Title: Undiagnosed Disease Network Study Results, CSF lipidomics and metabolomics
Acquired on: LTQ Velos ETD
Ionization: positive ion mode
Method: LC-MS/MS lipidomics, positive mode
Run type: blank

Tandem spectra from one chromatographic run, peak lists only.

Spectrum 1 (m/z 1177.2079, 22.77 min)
	595.0798 -> 2
	818.2365 -> 4
	906.3378 -> 2
	952.0597 -> 6
	965.2520 -> 2
	966.1137 -> 10
	1039.2267 -> 6
	1040.0970 -> 35
	1054.2504 -> 15
	1070.2722 -> 9
	1127.2999 -> 7
	1128.1437 -> 31
	1128.8010 -> 3
	1142.1931 -> 100
	1144.2013 -> 12
	1160.2003 -> 15

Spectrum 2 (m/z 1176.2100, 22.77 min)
	816.9758 -> 3
	877.0164 -> 5
	950.9764 -> 6
	964.9948 -> 12
	1039.0035 -> 51
	1053.0972 -> 15
	1069.0636 -> 9
	1127.0472 -> 44
	1139.6729 -> 3
	1141.0319 -> 100
	1143.0187 -> 13
	1159.1469 -> 15

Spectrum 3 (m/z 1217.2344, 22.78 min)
	656.4380 -> 46
	698.1975 -> 47
	735.7740 -> 24
	914.0406 -> 54
	953.7904 -> 32
	967.0585 -> 71
	1017.2686 -> 25
	1053.0000 -> 21
	1103.6595 -> 20
	1129.1450 -> 59
	1131.8210 -> 50
	1136.5916 -> 44
	1156.8480 -> 23
	1158.0844 -> 38
	1165.1289 -> 21
	1181.1992 -> 100
	1198.8801 -> 29
	1199.8203 -> 57

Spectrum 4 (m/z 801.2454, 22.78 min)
	359.1333 -> 38
	401.0609 -> 100
	401.9236 -> 28
	432.4958 -> 32
	461.1617 -> 45
	469.4485 -> 35
	549.1376 -> 64
	551.6580 -> 30
	660.0287 -> 22
	686.6675 -> 32
	698.4432 -> 41
	714.8256 -> 29
	715.6072 -> 35
	744.7788 -> 49
	767.5518 -> 26
	786.0833 -> 25
	787.1269 -> 54
	788.6074 -> 34

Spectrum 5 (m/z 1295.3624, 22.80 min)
	281.0440 -> 12
	341.0300 -> 13
	355.0752 -> 34
	356.0532 -> 13
	357.1309 -> 10
	371.0853 -> 13
	429.0744 -> 36
	430.0663 -> 23
	431.0576 -> 18
	445.2198 -> 9
	503.0466 -> 22
	504.1752 -> 17
	505.1191 -> 16
	519.1672 -> 6
	577.2092 -> 8
	1259.6880 -> 21
	1260.5875 -> 46
	1261.2448 -> 100

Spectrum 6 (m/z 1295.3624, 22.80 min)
	281.0298 -> 10
	282.1051 -> 4
	327.1467 -> 4
	341.0947 -> 10
	355.1458 -> 26
	356.0608 -> 18
	371.3645 -> 3
	429.0823 -> 26
	429.9842 -> 16
	445.1302 -> 6
	446.3856 -> 5
	503.0357 -> 21
	504.2155 -> 11
	519.2478 -> 9
	1243.0729 -> 3
	1257.9308 -> 11
	1259.1730 -> 28
	1260.2567 -> 100

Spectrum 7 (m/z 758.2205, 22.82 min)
	147.0655 -> 25
	149.0447 -> 43
	207.0321 -> 13
	221.0841 -> 46
	225.0428 -> 18
	239.0948 -> 10
	266.9982 -> 9
	281.0509 -> 100
	285.0094 -> 6
	299.0616 -> 42
	326.9659 -> 14
	341.0175 -> 72
	344.9761 -> 10
	355.0699 -> 39
	359.0281 -> 31
	415.0366 -> 46
	429.0880 -> 15
	475.0016 -> 7

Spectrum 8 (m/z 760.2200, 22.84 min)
	147.0655 -> 41
	149.0447 -> 58
	221.0841 -> 58
	225.0427 -> 21
	281.0508 -> 100
	282.0515 -> 42
	283.0480 -> 48
	299.0612 -> 39
	341.0173 -> 53
	342.0180 -> 34
	343.0152 -> 42
	355.0699 -> 27
	356.0701 -> 19
	357.0677 -> 22
	359.0287 -> 22
	415.0363 -> 26
	416.0368 -> 26
	417.0344 -> 37

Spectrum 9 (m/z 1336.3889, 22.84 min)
	863.1353 -> 42
	1002.8249 -> 39
	1071.9604 -> 9
	1160.2529 -> 23
	1173.6184 -> 32
	1209.1340 -> 26
	1247.1793 -> 6
	1248.0573 -> 100
	1278.6414 -> 21
	1301.0563 -> 9
	1303.8927 -> 25

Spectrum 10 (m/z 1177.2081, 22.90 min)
	879.2068 -> 6
	952.8537 -> 13
	967.0446 -> 18
	981.0395 -> 4
	1039.9768 -> 5
	1040.9905 -> 29
	1041.7505 -> 4
	1054.5247 -> 6
	1055.1980 -> 9
	1070.9873 -> 29
	1128.8627 -> 80
	1134.8922 -> 4
	1142.2510 -> 10
	1143.1497 -> 60
	1144.3639 -> 5
	1145.1168 -> 41
	1160.8802 -> 100
	1161.8572 -> 6

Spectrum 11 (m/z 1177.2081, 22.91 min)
	550.0779 -> 4
	743.8063 -> 4
	758.0828 -> 4
	817.1433 -> 4
	890.7828 -> 5
	892.2281 -> 4
	952.0576 -> 9
	966.1923 -> 20
	1039.0795 -> 8
	1040.1970 -> 51
	1053.0323 -> 5
	1054.2499 -> 13
	1070.0667 -> 23
	1128.0826 -> 71
	1142.0526 -> 68
	1144.1161 -> 36
	1159.5350 -> 32
	1160.2935 -> 100

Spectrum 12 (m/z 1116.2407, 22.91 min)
	744.0081 -> 5
	772.1890 -> 7
	892.1118 -> 7
	905.0957 -> 4
	906.1442 -> 17
	979.3383 -> 8
	980.2332 -> 13
	993.6268 -> 18
	994.2765 -> 42
	1009.6445 -> 14
	1010.3015 -> 6
	1068.0385 -> 100
	1075.8628 -> 10
	1081.6277 -> 5
	1082.2642 -> 37
	1084.0918 -> 41
	1099.6080 -> 21
	1100.2957 -> 67

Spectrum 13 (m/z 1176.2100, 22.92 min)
	742.9053 -> 3
	788.8286 -> 2
	817.1796 -> 2
	951.1233 -> 7
	965.1462 -> 9
	1039.0397 -> 42
	1053.0828 -> 24
	1069.0592 -> 18
	1087.9397 -> 6
	1126.9948 -> 46
	1139.7272 -> 3
	1140.5718 -> 10
	1141.2643 -> 37
	1142.9708 -> 25
	1157.7968 -> 5
	1159.0542 -> 100

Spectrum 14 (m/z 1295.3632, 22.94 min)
	281.0151 -> 29
	282.0480 -> 10
	344.9666 -> 9
	355.0288 -> 25
	356.1683 -> 21
	356.9567 -> 18
	372.8912 -> 10
	429.0955 -> 14
	430.0916 -> 16
	431.2090 -> 14
	503.2673 -> 22
	799.2814 -> 13
	801.2957 -> 16
	1038.9491 -> 12
	1260.7253 -> 100
	1261.3812 -> 44
	1277.1039 -> 9
	1295.3715 -> 10

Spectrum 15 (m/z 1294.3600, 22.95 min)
	341.1435 -> 10
	355.0161 -> 42
	371.1060 -> 10
	429.0942 -> 49
	445.1991 -> 7
	503.2259 -> 15
	577.2440 -> 13
	1041.6091 -> 8
	1089.3324 -> 13
	1111.0433 -> 7
	1176.7828 -> 7
	1193.6630 -> 7
	1237.2113 -> 9
	1257.3059 -> 26
	1258.3114 -> 23
	1259.4054 -> 100
	1275.8566 -> 6
	1278.1884 -> 16

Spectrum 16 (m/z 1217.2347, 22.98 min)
	447.1815 -> 29
	691.8179 -> 30
	781.2456 -> 35
	805.8724 -> 23
	1035.1033 -> 48
	1042.1429 -> 29
	1056.1903 -> 51
	1127.9738 -> 43
	1157.9354 -> 21
	1159.1410 -> 23
	1160.5396 -> 23
	1176.8844 -> 69
	1179.7356 -> 31
	1181.9371 -> 100
	1190.4785 -> 31
	1199.5314 -> 55
	1200.9175 -> 87
	1205.5854 -> 20

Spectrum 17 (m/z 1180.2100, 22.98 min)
	469.4573 -> 35
	906.5568 -> 25
	937.4675 -> 34
	962.3961 -> 30
	966.0737 -> 21
	1042.9264 -> 49
	1047.6306 -> 12
	1057.0599 -> 47
	1120.5537 -> 27
	1122.4824 -> 21
	1123.3831 -> 24
	1130.6349 -> 27
	1131.2423 -> 41
	1143.7148 -> 13
	1144.7827 -> 30
	1145.3972 -> 38
	1147.3905 -> 18
	1163.1498 -> 100

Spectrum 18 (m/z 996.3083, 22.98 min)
	147.0656 -> 6
	149.0448 -> 12
	207.0320 -> 6
	221.0842 -> 5
	223.0635 -> 10
	225.0429 -> 8
	266.9988 -> 31
	281.0509 -> 40
	285.0095 -> 27
	299.0615 -> 16
	324.9867 -> 3
	326.9659 -> 2
	341.0175 -> 57
	355.0698 -> 100
	359.0284 -> 25
	371.1004 -> 4
	415.0367 -> 5
	429.0883 -> 11

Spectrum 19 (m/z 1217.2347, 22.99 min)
	737.1797 -> 81
	770.5463 -> 34
	964.8749 -> 20
	966.8848 -> 43
	989.7893 -> 12
	1041.2024 -> 19
	1055.1736 -> 100
	1066.5834 -> 19
	1128.4596 -> 48
	1129.1422 -> 72
	1147.0370 -> 23
	1156.9003 -> 18
	1157.6237 -> 15
	1178.7958 -> 37
	1179.4620 -> 21
	1181.2295 -> 25
	1198.8268 -> 22
	1199.9797 -> 83

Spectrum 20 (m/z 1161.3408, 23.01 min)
	281.0996 -> 9
	283.0532 -> 11
	355.0604 -> 19
	357.0273 -> 27
	429.2018 -> 32
	430.2287 -> 45
	431.1061 -> 15
	445.2493 -> 13
	505.1837 -> 15
	577.5104 -> 8
	725.3502 -> 7
	728.6254 -> 6
	829.4769 -> 5
	875.1815 -> 6
	1110.3406 -> 5
	1111.7100 -> 8
	1113.2299 -> 100
	1127.4884 -> 14

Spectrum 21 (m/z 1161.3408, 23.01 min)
	281.1097 -> 9
	340.9190 -> 14
	355.1261 -> 28
	355.9902 -> 26
	371.1782 -> 9
	429.1297 -> 42
	430.1830 -> 17
	445.3148 -> 7
	502.9720 -> 20
	803.0312 -> 8
	874.3951 -> 6
	1094.7922 -> 8
	1111.4724 -> 17
	1112.3153 -> 100
	1112.9501 -> 6
	1117.6799 -> 6
	1126.2589 -> 35
	1127.0216 -> 8

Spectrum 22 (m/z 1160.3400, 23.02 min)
	250.9429 -> 4
	266.9930 -> 3
	281.0800 -> 5
	285.0699 -> 4
	341.0523 -> 8
	355.0986 -> 44
	371.1898 -> 10
	429.1683 -> 37
	445.1939 -> 11
	503.1883 -> 19
	577.2858 -> 9
	651.1488 -> 5
	873.4476 -> 5
	1094.5514 -> 5
	1109.5825 -> 13
	1111.1914 -> 100
	1111.9730 -> 3
	1125.1948 -> 35

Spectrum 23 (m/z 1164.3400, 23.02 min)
	281.1697 -> 8
	286.1259 -> 5
	329.0587 -> 6
	342.0092 -> 13
	355.1259 -> 14
	356.9933 -> 23
	429.1461 -> 31
	431.0295 -> 41
	432.0460 -> 8
	433.2689 -> 6
	446.2130 -> 8
	504.1132 -> 8
	505.1836 -> 7
	877.3891 -> 13
	1114.0287 -> 6
	1115.3938 -> 100
	1118.2372 -> 15
	1129.2136 -> 16

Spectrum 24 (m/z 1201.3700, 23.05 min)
	858.5504 -> 25
	867.6597 -> 18
	955.9291 -> 25
	979.1796 -> 36
	1039.0186 -> 52
	1069.5312 -> 27
	1116.1117 -> 36
	1130.5933 -> 23
	1140.8673 -> 15
	1182.5958 -> 28
	1183.2642 -> 30
	1183.8978 -> 100

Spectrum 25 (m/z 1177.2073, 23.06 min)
	281.1033 -> 8
	504.2297 -> 27
	538.2059 -> 28
	610.9288 -> 27
	820.0928 -> 19
	820.9373 -> 18
	893.8822 -> 5
	1000.5328 -> 25
	1055.1522 -> 6
	1059.2742 -> 43
	1071.1885 -> 58
	1090.1848 -> 20
	1093.7041 -> 15
	1115.2435 -> 15
	1129.2523 -> 35
	1143.3483 -> 100
	1160.9141 -> 69

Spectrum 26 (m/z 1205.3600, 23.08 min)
	269.1030 -> 10
	681.3043 -> 70
	857.9816 -> 52
	863.8562 -> 12
	922.9596 -> 32
	938.3694 -> 13
	1019.8765 -> 62
	1087.3821 -> 31
	1089.3038 -> 63
	1093.0928 -> 10
	1141.7070 -> 64
	1147.9419 -> 86
	1149.2263 -> 100
	1150.1884 -> 22
	1154.8057 -> 9
	1164.9822 -> 10
	1172.7579 -> 48
	1186.7285 -> 11

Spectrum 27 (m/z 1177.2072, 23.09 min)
	251.0297 -> 46
	282.9712 -> 33
	596.5731 -> 33
	831.0471 -> 57
	879.9279 -> 36
	965.0025 -> 29
	994.8474 -> 53
	1040.4293 -> 47
	1054.0811 -> 30
	1059.9451 -> 70
	1069.2717 -> 26
	1070.3544 -> 27
	1092.3519 -> 25
	1128.0282 -> 36
	1139.2803 -> 58
	1142.3716 -> 70
	1159.1660 -> 100
	1160.0745 -> 32

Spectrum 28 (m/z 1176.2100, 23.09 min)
	417.1687 -> 9
	460.9514 -> 15
	536.0696 -> 8
	736.0859 -> 8
	841.1872 -> 10
	954.0129 -> 14
	1003.9939 -> 8
	1039.0929 -> 57
	1051.9960 -> 9
	1053.1249 -> 21
	1068.9491 -> 39
	1071.7820 -> 12
	1086.1580 -> 11
	1087.9750 -> 100
	1141.0723 -> 28
	1157.6429 -> 10
	1159.1761 -> 28
	1174.3799 -> 9

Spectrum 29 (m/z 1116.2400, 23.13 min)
	817.0062 -> 7
	891.1663 -> 5
	894.2134 -> 5
	905.0651 -> 21
	919.0707 -> 6
	979.1481 -> 55
	993.0363 -> 54
	1008.5112 -> 15
	1009.3079 -> 73
	1028.0708 -> 17
	1067.1174 -> 55
	1077.0477 -> 7
	1080.5160 -> 21
	1081.2339 -> 100
	1082.8354 -> 23
	1083.4819 -> 8
	1097.8474 -> 20
	1099.0159 -> 60

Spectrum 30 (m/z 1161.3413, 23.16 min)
	281.0793 -> 17
	301.7534 -> 18
	325.0245 -> 18
	356.3164 -> 18
	357.2005 -> 52
	429.1904 -> 50
	430.1458 -> 33
	431.1730 -> 35
	609.2044 -> 13
	652.4790 -> 21
	799.4762 -> 25
	995.8878 -> 28
	1051.2222 -> 13
	1073.9666 -> 41
	1104.3789 -> 35
	1113.1340 -> 100
	1126.7612 -> 31
	1127.3925 -> 79

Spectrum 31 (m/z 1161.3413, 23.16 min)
	325.2940 -> 43
	356.1838 -> 62
	429.0649 -> 100
	445.1142 -> 47
	503.0980 -> 56
	754.8793 -> 33
	938.9737 -> 34
	1072.0896 -> 35
	1072.8934 -> 44
	1089.8889 -> 31
	1095.5466 -> 33
	1098.4659 -> 42
	1103.5280 -> 45
	1109.9758 -> 74
	1112.4445 -> 96
	1115.4353 -> 59
	1125.4614 -> 54
	1143.0861 -> 67

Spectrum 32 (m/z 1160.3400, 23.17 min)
	250.9571 -> 15
	340.9762 -> 17
	355.0423 -> 25
	429.0571 -> 21
	503.0649 -> 27
	536.0187 -> 15
	863.2850 -> 13
	873.0191 -> 15
	887.9459 -> 18
	967.1144 -> 17
	1071.9053 -> 57
	1081.8398 -> 23
	1109.5166 -> 26
	1111.2363 -> 100
	1124.8253 -> 39
	1125.5692 -> 56
	1142.1180 -> 33
	1151.5266 -> 11

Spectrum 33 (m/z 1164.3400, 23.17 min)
	505.0352 -> 24
	782.4963 -> 30
	907.2701 -> 49
	960.2679 -> 19
	1048.5833 -> 36
	1068.8802 -> 19
	1075.9100 -> 34
	1077.1699 -> 32
	1079.0457 -> 51
	1104.9363 -> 32
	1106.6227 -> 52
	1115.1255 -> 41
	1121.7086 -> 21
	1126.3916 -> 30
	1128.5879 -> 54
	1132.0582 -> 39
	1146.0707 -> 100
	1146.8822 -> 40

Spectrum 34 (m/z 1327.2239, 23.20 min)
	1027.1715 -> 8
	1099.3516 -> 6
	1101.0183 -> 29
	1115.1455 -> 22
	1175.1422 -> 6
	1188.4031 -> 17
	1189.0673 -> 41
	1203.2162 -> 30
	1205.2866 -> 24
	1220.4028 -> 10
	1221.2327 -> 26
	1263.0922 -> 8
	1269.3496 -> 5
	1271.0165 -> 5
	1275.9879 -> 17
	1277.0896 -> 100
	1292.0035 -> 11
	1293.0850 -> 85

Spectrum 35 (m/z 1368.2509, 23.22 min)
	745.1447 -> 31
	948.2294 -> 45
	987.4684 -> 21
	1117.0153 -> 45
	1132.5021 -> 27
	1217.7432 -> 32
	1230.9014 -> 20
	1253.4742 -> 95
	1281.0880 -> 25
	1283.7808 -> 43
	1309.2432 -> 51
	1310.8950 -> 28
	1311.6130 -> 34
	1323.6426 -> 28
	1333.2408 -> 100
	1350.4215 -> 23
	1351.3615 -> 50
	1354.0601 -> 23

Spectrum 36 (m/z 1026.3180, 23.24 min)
	237.1106 -> 11
	681.1887 -> 3
	755.2181 -> 6
	976.4001 -> 14
	977.3238 -> 100

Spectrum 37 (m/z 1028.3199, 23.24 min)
	163.0603 -> 5
	207.0686 -> 4
	223.0636 -> 4
	237.0791 -> 100
	238.0797 -> 24
	239.0757 -> 16
	311.0980 -> 6
	312.0980 -> 2

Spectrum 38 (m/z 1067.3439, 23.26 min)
	325.2559 -> 25
	407.1456 -> 15
	531.2558 -> 13
	835.4417 -> 15
	891.0260 -> 16
	891.6681 -> 24
	924.5164 -> 22
	949.7110 -> 15
	953.0831 -> 33
	979.1807 -> 41
	982.6468 -> 46
	1000.2583 -> 19
	1029.5839 -> 24
	1031.0234 -> 26
	1032.1405 -> 29
	1048.7870 -> 100
	1049.6409 -> 41
	1051.0806 -> 17

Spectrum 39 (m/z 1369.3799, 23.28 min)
	295.0680 -> 4
	325.0210 -> 7
	341.0284 -> 5
	343.0598 -> 6
	355.2561 -> 17
	356.1627 -> 11
	357.1255 -> 6
	429.1855 -> 35
	430.1937 -> 18
	431.1878 -> 16
	503.1693 -> 10
	504.0828 -> 17
	505.2512 -> 6
	506.1905 -> 4
	1334.2784 -> 7
	1334.8875 -> 11
	1335.4917 -> 26
	1336.1827 -> 100

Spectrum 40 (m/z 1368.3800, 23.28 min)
	280.9774 -> 6
	324.9979 -> 5
	341.0880 -> 20
	355.0629 -> 63
	359.0257 -> 3
	371.1321 -> 6
	429.0270 -> 53
	445.1611 -> 14
	503.1315 -> 30
	519.2405 -> 5
	577.0980 -> 9
	651.0923 -> 6
	963.3044 -> 3
	1094.7314 -> 4
	1316.6915 -> 5
	1330.7458 -> 5
	1331.9597 -> 28
	1333.1328 -> 100

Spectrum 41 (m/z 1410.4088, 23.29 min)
	1233.0687 -> 29
	1320.1632 -> 13
	1322.2751 -> 15
	1351.1145 -> 100
	1369.0588 -> 10
	1371.7971 -> 41
	1410.3994 -> 49

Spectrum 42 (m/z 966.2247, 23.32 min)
	147.0656 -> 42
	149.0448 -> 66
	207.0325 -> 12
	221.0842 -> 75
	225.0428 -> 20
	239.0950 -> 17
	281.0509 -> 25
	299.0614 -> 11
	341.0173 -> 14
	355.0703 -> 8
	400.9846 -> 21
	415.0376 -> 9
	460.9516 -> 33
	475.0021 -> 10
	534.9702 -> 48
	594.9366 -> 59
	608.9899 -> 9
	668.9561 -> 100

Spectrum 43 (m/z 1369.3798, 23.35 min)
	355.1069 -> 42
	356.1124 -> 34
	357.1228 -> 12
	429.0193 -> 55
	429.9473 -> 41
	431.1411 -> 38
	444.9515 -> 12
	446.0862 -> 7
	503.1900 -> 34
	504.0085 -> 31
	505.2684 -> 20
	652.2662 -> 11
	965.4227 -> 9
	1113.3969 -> 7
	1318.8767 -> 11
	1333.8397 -> 34
	1334.5814 -> 88
	1335.3926 -> 100

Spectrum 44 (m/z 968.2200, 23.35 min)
	147.0657 -> 49
	149.0447 -> 87
	221.0840 -> 78
	222.0834 -> 18
	223.0810 -> 16
	225.0434 -> 18
	281.0513 -> 29
	460.9502 -> 22
	462.9480 -> 23
	534.9712 -> 20
	535.9681 -> 20
	536.9695 -> 37
	594.9351 -> 24
	595.9366 -> 27
	596.9350 -> 54
	668.9556 -> 27
	669.9556 -> 32
	670.9540 -> 100

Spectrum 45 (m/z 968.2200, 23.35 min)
	773.0499 -> 3
	846.1324 -> 3
	847.1498 -> 14
	934.4822 -> 21
	935.1622 -> 100
	949.9705 -> 3
	951.1238 -> 64

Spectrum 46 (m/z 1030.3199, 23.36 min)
	163.0602 -> 4
	207.0690 -> 4
	223.0645 -> 3
	237.0791 -> 100
	238.0799 -> 34
	239.0758 -> 38
	240.0773 -> 7
	311.0982 -> 4
	312.0994 -> 4
	313.0946 -> 3

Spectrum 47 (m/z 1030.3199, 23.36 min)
	237.0538 -> 5
	238.0080 -> 3
	239.1706 -> 3
	758.4587 -> 2
	979.7332 -> 7
	980.6373 -> 24
	981.3365 -> 100

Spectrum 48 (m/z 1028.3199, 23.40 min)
	163.0604 -> 4
	207.0687 -> 3
	223.0636 -> 4
	237.0791 -> 100
	238.0800 -> 22
	239.0759 -> 15
	311.0979 -> 6

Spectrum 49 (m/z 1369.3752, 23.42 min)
	341.0763 -> 21
	342.1429 -> 14
	355.0628 -> 27
	356.1826 -> 17
	372.1292 -> 6
	415.1159 -> 8
	429.1187 -> 50
	430.1321 -> 34
	503.0819 -> 18
	504.1360 -> 7
	1309.8271 -> 6
	1310.9166 -> 8
	1318.4742 -> 13
	1330.7972 -> 7
	1331.8126 -> 6
	1333.3843 -> 33
	1334.2915 -> 100
	1350.8744 -> 7

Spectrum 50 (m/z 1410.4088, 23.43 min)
	375.0226 -> 14
	829.5179 -> 56
	863.1924 -> 26
	1152.0707 -> 66
	1193.9473 -> 44
	1204.7870 -> 23
	1248.1769 -> 30
	1323.2073 -> 100
	1350.3671 -> 25
	1353.5673 -> 87
	1366.0673 -> 14
	1392.2588 -> 96

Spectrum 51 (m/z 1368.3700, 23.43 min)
	281.0473 -> 12
	295.3005 -> 13
	341.0199 -> 31
	355.1067 -> 76
	429.0582 -> 68
	503.1507 -> 24
	577.2050 -> 10
	1088.5497 -> 9
	1252.5072 -> 12
	1280.0439 -> 11
	1307.9309 -> 11
	1317.2756 -> 11
	1331.5526 -> 16
	1332.5818 -> 63
	1333.3459 -> 100
	1349.6685 -> 18
	1350.9036 -> 9
	1352.2942 -> 10

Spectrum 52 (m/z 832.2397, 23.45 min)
	147.0656 -> 14
	149.0448 -> 23
	207.0325 -> 9
	221.0843 -> 51
	225.0430 -> 13
	239.0950 -> 10
	266.9990 -> 15
	281.0511 -> 54
	285.0096 -> 15
	299.0617 -> 23
	326.9658 -> 7
	341.0177 -> 30
	344.9767 -> 5
	355.0701 -> 100
	359.0285 -> 12
	400.9847 -> 13
	415.0368 -> 24
	429.0888 -> 6

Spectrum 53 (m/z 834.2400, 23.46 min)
	147.0656 -> 27
	149.0447 -> 46
	221.0842 -> 79
	222.0846 -> 18
	225.0430 -> 19
	266.9988 -> 21
	281.0509 -> 70
	282.0514 -> 25
	283.0483 -> 27
	285.0094 -> 17
	299.0616 -> 31
	341.0175 -> 32
	343.0156 -> 20
	355.0699 -> 100
	356.0704 -> 55
	357.0674 -> 70
	415.0365 -> 18
	417.0352 -> 21

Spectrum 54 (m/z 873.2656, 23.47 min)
	227.9409 -> 21
	234.1815 -> 18
	283.9857 -> 15
	759.6055 -> 21
	813.5623 -> 24
	814.3485 -> 30
	815.0144 -> 30
	826.7986 -> 17
	827.7357 -> 16
	831.7997 -> 13
	835.7929 -> 36
	837.0921 -> 20
	837.7239 -> 55
	838.6255 -> 74
	842.9064 -> 13
	854.1089 -> 15
	855.7010 -> 55
	856.6834 -> 100

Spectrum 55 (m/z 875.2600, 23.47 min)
	279.1000 -> 13
	327.1580 -> 31
	355.2409 -> 13
	429.2081 -> 14
	469.1203 -> 48
	577.1912 -> 19
	604.4581 -> 68
	608.7485 -> 12
	757.4921 -> 28
	780.8771 -> 33
	782.9662 -> 21
	799.2298 -> 18
	815.0622 -> 17
	839.3673 -> 61
	856.8115 -> 80
	857.6138 -> 100

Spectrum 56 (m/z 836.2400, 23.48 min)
	147.0652 -> 21
	149.0446 -> 40
	221.0842 -> 62
	222.0848 -> 22
	223.0806 -> 37
	225.0428 -> 16
	281.0508 -> 42
	282.0512 -> 27
	283.0478 -> 48
	299.0612 -> 18
	301.0588 -> 23
	343.0146 -> 31
	355.0696 -> 55
	356.0699 -> 54
	357.0671 -> 100
	358.0674 -> 38
	359.0634 -> 27
	417.0343 -> 23

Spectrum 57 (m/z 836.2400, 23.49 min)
	266.9751 -> 6
	268.9635 -> 9
	281.0621 -> 18
	282.0039 -> 10
	283.0343 -> 21
	285.0923 -> 6
	355.0610 -> 52
	356.0974 -> 45
	357.0802 -> 100
	358.0641 -> 35
	359.0401 -> 33
	431.0759 -> 13
	432.1061 -> 8
	505.1749 -> 18
	506.0934 -> 10
	507.1860 -> 8
	581.2106 -> 6
	819.1166 -> 11

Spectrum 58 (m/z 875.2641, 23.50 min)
	311.7798 -> 23
	326.3777 -> 24
	357.0982 -> 16
	401.2501 -> 27
	461.0535 -> 13
	504.9438 -> 24
	541.2144 -> 30
	609.1191 -> 12
	757.4677 -> 32
	787.6105 -> 12
	807.1945 -> 50
	817.1910 -> 33
	840.4492 -> 37
	841.5892 -> 75
	850.7636 -> 23
	854.4336 -> 14
	859.3517 -> 100
	860.8063 -> 20

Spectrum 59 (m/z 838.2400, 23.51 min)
	268.9915 -> 7
	281.0345 -> 7
	282.0448 -> 7
	283.0433 -> 17
	284.0227 -> 9
	285.0082 -> 8
	355.0846 -> 18
	356.0874 -> 24
	357.0769 -> 69
	358.0578 -> 44
	359.0457 -> 50
	360.0298 -> 16
	431.1232 -> 6
	433.0414 -> 9
	506.0695 -> 7
	507.1031 -> 14
	821.1198 -> 9
	838.2525 -> 100

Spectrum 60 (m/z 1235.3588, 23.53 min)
	281.0435 -> 26
	341.1348 -> 21
	342.1490 -> 7
	355.1164 -> 19
	356.0505 -> 7
	356.9774 -> 11
	429.1876 -> 46
	430.1794 -> 10
	431.0480 -> 15
	445.1203 -> 5
	503.0691 -> 8
	504.3439 -> 10
	505.2300 -> 13
	905.1884 -> 7
	1170.2930 -> 6
	1186.6312 -> 76
	1187.2501 -> 100
	1201.0870 -> 26

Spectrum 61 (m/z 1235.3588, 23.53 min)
	266.9739 -> 4
	281.0963 -> 7
	282.0316 -> 4
	341.0883 -> 7
	355.0676 -> 23
	356.1453 -> 7
	429.1846 -> 24
	430.1058 -> 29
	445.1108 -> 7
	503.1595 -> 17
	504.2264 -> 7
	651.3495 -> 5
	1170.0251 -> 8
	1183.6768 -> 7
	1184.7350 -> 18
	1186.1400 -> 100
	1200.3284 -> 16
	1216.9485 -> 4

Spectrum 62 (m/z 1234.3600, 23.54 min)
	267.0373 -> 5
	281.0866 -> 16
	324.9937 -> 8
	341.0635 -> 11
	355.1153 -> 34
	371.0888 -> 4
	429.0258 -> 53
	445.1759 -> 8
	503.1340 -> 29
	576.9961 -> 4
	725.0843 -> 4
	947.0595 -> 5
	963.2338 -> 3
	977.1190 -> 3
	1183.9911 -> 20
	1185.1144 -> 100
	1198.4674 -> 6
	1199.3141 -> 14

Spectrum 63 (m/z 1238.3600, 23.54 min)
	281.0980 -> 8
	283.0713 -> 8
	355.0410 -> 15
	356.0361 -> 7
	357.1356 -> 14
	358.2039 -> 5
	429.1718 -> 20
	430.1006 -> 20
	431.1835 -> 17
	432.1826 -> 5
	504.1067 -> 11
	505.2004 -> 11
	506.2592 -> 7
	1187.7487 -> 20
	1188.7770 -> 68
	1189.4174 -> 100
	1202.5609 -> 7
	1203.4257 -> 24

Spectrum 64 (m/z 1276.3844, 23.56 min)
	429.4484 -> 3
	715.5825 -> 18
	1011.2238 -> 10
	1026.8978 -> 11
	1101.1240 -> 35
	1141.1414 -> 20
	1161.6438 -> 25
	1188.2411 -> 13
	1189.2487 -> 100
	1217.7673 -> 41
	1226.9781 -> 15
	1239.1774 -> 16
	1241.4430 -> 17
	1249.9148 -> 8
	1260.0470 -> 20

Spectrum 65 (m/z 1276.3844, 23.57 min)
	295.1965 -> 5
	758.1055 -> 18
	1099.1726 -> 37
	1113.2035 -> 15
	1114.2852 -> 31
	1133.4169 -> 14
	1169.0801 -> 48
	1186.4849 -> 54
	1188.0476 -> 100
	1224.9685 -> 16
	1226.0902 -> 54
	1241.1951 -> 90

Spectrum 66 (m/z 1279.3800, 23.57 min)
	356.1025 -> 19
	504.2526 -> 8
	761.2785 -> 35
	865.0330 -> 25
	877.0092 -> 40
	982.0523 -> 19
	1079.2024 -> 78
	1102.9552 -> 36
	1131.1077 -> 25
	1161.0425 -> 6
	1175.1827 -> 10
	1189.1981 -> 50
	1192.2545 -> 100
	1220.1105 -> 10
	1221.7008 -> 13
	1224.2311 -> 50
	1226.1594 -> 18
	1238.8204 -> 21

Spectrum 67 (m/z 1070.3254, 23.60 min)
	266.9221 -> 34
	269.0629 -> 34
	281.0115 -> 50
	324.9836 -> 42
	340.9985 -> 60
	342.1311 -> 35
	355.1531 -> 100
	356.1694 -> 39
	371.1023 -> 80
	372.0589 -> 58
	429.1237 -> 41
	430.2220 -> 74
	445.1425 -> 56
	446.1939 -> 57
	520.1039 -> 45
	982.6743 -> 41
	1024.8196 -> 23
	1025.9684 -> 39

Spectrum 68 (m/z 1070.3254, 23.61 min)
	251.1153 -> 18
	267.1519 -> 15
	281.0466 -> 32
	325.1476 -> 21
	340.9807 -> 28
	355.2312 -> 56
	371.2070 -> 100
	429.1856 -> 67
	445.1039 -> 95
	503.2100 -> 22
	519.1519 -> 46
	907.1920 -> 10
	985.4263 -> 21
	1010.8269 -> 12
	1024.7725 -> 17
	1028.4347 -> 11
	1051.9379 -> 19
	1052.9080 -> 25

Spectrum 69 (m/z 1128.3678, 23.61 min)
	476.0718 -> 8
	503.1286 -> 8
	577.1283 -> 9
	758.2017 -> 7
	817.6234 -> 12
	832.1232 -> 8
	966.0393 -> 12
	1037.1316 -> 12
	1040.0588 -> 36
	1066.2971 -> 9
	1070.5896 -> 11
	1074.9120 -> 12
	1075.9045 -> 21
	1076.7228 -> 10
	1080.2004 -> 10
	1092.0221 -> 18
	1109.9513 -> 16
	1111.0040 -> 100

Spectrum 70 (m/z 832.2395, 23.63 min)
	147.0656 -> 15
	149.0449 -> 25
	207.0327 -> 9
	221.0843 -> 49
	225.0430 -> 11
	239.0948 -> 10
	266.9988 -> 15
	281.0511 -> 56
	285.0095 -> 12
	299.0618 -> 23
	326.9661 -> 7
	341.0177 -> 29
	344.9772 -> 6
	355.0700 -> 100
	359.0285 -> 12
	400.9851 -> 12
	415.0367 -> 22
	429.0886 -> 6

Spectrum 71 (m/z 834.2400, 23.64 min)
	147.0656 -> 29
	149.0449 -> 49
	221.0844 -> 80
	222.0847 -> 18
	266.9989 -> 18
	281.0510 -> 74
	282.0526 -> 26
	283.0492 -> 25
	285.0094 -> 23
	299.0616 -> 22
	341.0180 -> 38
	342.0184 -> 17
	343.0162 -> 20
	355.0702 -> 100
	356.0703 -> 44
	357.0677 -> 65
	402.9824 -> 17
	417.0359 -> 23

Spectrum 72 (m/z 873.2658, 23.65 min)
	309.1877 -> 29
	547.1887 -> 62
	556.2211 -> 26
	569.2584 -> 29
	587.5214 -> 36
	601.3657 -> 36
	684.4210 -> 33
	700.9518 -> 28
	725.3642 -> 23
	755.6128 -> 30
	813.6500 -> 35
	815.8062 -> 36
	828.3289 -> 45
	838.6249 -> 65
	844.9491 -> 42
	850.5770 -> 88
	855.5964 -> 100
	856.8533 -> 48

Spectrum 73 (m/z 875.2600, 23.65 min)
	411.4495 -> 27
	501.7576 -> 16
	547.3326 -> 16
	617.3707 -> 15
	756.7512 -> 19
	796.7017 -> 19
	800.0291 -> 19
	800.7021 -> 17
	811.7342 -> 19
	814.7896 -> 31
	815.7444 -> 100
	831.2119 -> 15
	838.7842 -> 46
	839.4139 -> 54
	843.5128 -> 18
	846.8374 -> 16
	857.6484 -> 68
	858.5401 -> 44

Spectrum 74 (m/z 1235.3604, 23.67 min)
	281.0408 -> 34
	342.0280 -> 14
	355.1290 -> 17
	357.4094 -> 25
	429.0293 -> 26
	430.1521 -> 17
	503.1146 -> 26
	504.1879 -> 16
	505.0650 -> 22
	1042.4247 -> 12
	1148.2371 -> 16
	1171.2859 -> 22
	1178.0548 -> 10
	1178.7543 -> 14
	1185.7805 -> 18
	1186.4421 -> 16
	1187.3928 -> 100
	1201.3271 -> 52
